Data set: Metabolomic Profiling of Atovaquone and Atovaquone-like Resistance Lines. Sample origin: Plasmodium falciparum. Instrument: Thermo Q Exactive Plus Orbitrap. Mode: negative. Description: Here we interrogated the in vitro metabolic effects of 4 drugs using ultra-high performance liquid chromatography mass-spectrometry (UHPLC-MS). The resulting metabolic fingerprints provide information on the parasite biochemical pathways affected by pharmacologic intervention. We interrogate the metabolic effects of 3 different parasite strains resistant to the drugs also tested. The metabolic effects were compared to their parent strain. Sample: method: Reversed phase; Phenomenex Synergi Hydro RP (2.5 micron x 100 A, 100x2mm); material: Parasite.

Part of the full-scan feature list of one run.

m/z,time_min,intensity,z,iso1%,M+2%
126.905,10.58,1.3e5,-,-,-
216.161,10.58,8.9e4,-,-,-
175.061,10.61,1.2e5,-,-,-
362.051,10.61,4.9e4,-,-,-
114.092,10.62,1.2e5,-,-,-
124.040,10.62,1.0e5,-,-,-
183.114,10.62,9.6e4,-,-,-
154.051,10.62,8.6e4,-,-,-
253.217,10.62,7.0e4,-,-,-
119.035,10.62,5.3e4,-,-,-
199.059,10.65,2.4e5,-,-,-
253.069,10.65,8.3e4,-,-,-
198.041,10.66,4.9e4,-,-,-
213.038,10.67,2.4e5,-,-,-
209.043,10.67,1.6e5,-,-,-
289.213,10.67,9.8e4,-,-,-
227.054,10.67,8.1e4,-,-,-
207.150,10.67,5.9e4,-,-,-
294.255,10.67,5.7e4,-,-,-
265.169,10.67,5.5e4,-,-,-
258.171,10.67,5.1e4,-,-,-
341.318,10.68,1.8e5,1,24,-
342.229,10.68,1.8e5,1,15,-
321.232,10.68,1.5e5,-,-,-
384.149,10.68,1.5e5,-,-,-
285.255,10.68,1.5e5,-,-,-
344.245,10.68,1.4e5,-,-,-
136.077,10.68,1.3e5,-,-,-
330.229,10.68,1.1e5,-,-,-
157.051,10.68,8.6e4,-,-,-
360.240,10.68,8.3e4,-,-,-
240.161,10.68,6.8e4,-,-,-
319.216,10.68,6.2e4,-,-,-
285.182,10.68,6.0e4,-,-,-
254.176,10.68,5.2e4,-,-,-
327.234,10.68,5.1e4,-,-,-
152.996,10.68,4.8e4,-,-,-
212.057,10.69,2.3e5,-,-,-
318.184,10.69,8.5e4,-,-,-
335.247,10.69,8.4e4,-,-,-
